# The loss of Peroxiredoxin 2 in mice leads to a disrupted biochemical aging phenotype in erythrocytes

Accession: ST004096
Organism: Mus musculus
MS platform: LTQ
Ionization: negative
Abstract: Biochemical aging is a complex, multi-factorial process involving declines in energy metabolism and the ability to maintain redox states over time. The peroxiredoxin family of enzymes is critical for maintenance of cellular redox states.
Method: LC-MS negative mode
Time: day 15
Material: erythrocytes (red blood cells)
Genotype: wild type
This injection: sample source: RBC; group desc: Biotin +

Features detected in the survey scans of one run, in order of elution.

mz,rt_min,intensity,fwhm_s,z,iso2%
140.2,5.25,1.9e3,4,-,-
417.2,5.26,1.2e4,3,-,-
358.2,5.26,1.1e4,3,-,-
407.3,5.26,7.1e3,3,-,-
338.4,5.26,6.5e3,3,-,-
478.1,5.26,6.3e3,3,-,-
429.3,5.26,6.0e3,3,-,-
870.1,5.26,3.9e3,2,-,-
116.2,5.26,3.5e3,12,-,-
388.3,5.26,3.4e3,5,-,-
180.2,5.26,3.1e3,13,-,-
484.2,5.26,2.7e3,4,-,-
604.3,5.26,2.5e3,3,-,-
824.6,5.26,2.1e3,4,-,-
498.2,5.26,1.5e3,4,-,-
624.3,5.26,1.0e3,4,-,-
418.3,5.27,1.2e4,4,-,-
730.4,5.27,1.1e4,3,-,-
375.4,5.27,7.7e3,3,-,-
370.4,5.27,4.6e3,4,-,-
636.7,5.27,3.1e3,3,-,-
204.3,5.27,2.4e3,2,-,-
748.4,5.27,2.4e3,3,-,-
719.6,5.27,2.0e3,3,-,-
370.9,5.28,1.2e4,3,-,-
366.3,5.28,1.1e4,2,-,-
533.3,5.28,7.2e3,3,-,-
431.4,5.28,5.8e3,4,-,-
377.4,5.28,5.3e3,5,-,-
732.5,5.28,3.4e3,3,-,-
466.2,5.28,2.3e3,3,-,-
440.4,5.28,9.0e3,4,-,-
836.2,5.28,8.6e3,2,-,-
528.2,5.28,7.2e3,2,-,-
208.4,5.28,6.4e3,3,-,-
887.9,5.28,4.1e3,4,-,-
627.1,5.28,3.8e3,2,-,-
584.5,5.28,2.2e3,7,-,-
147.2,5.29,1.3e4,2,-,-
303.2,5.29,1.3e4,2,-,-
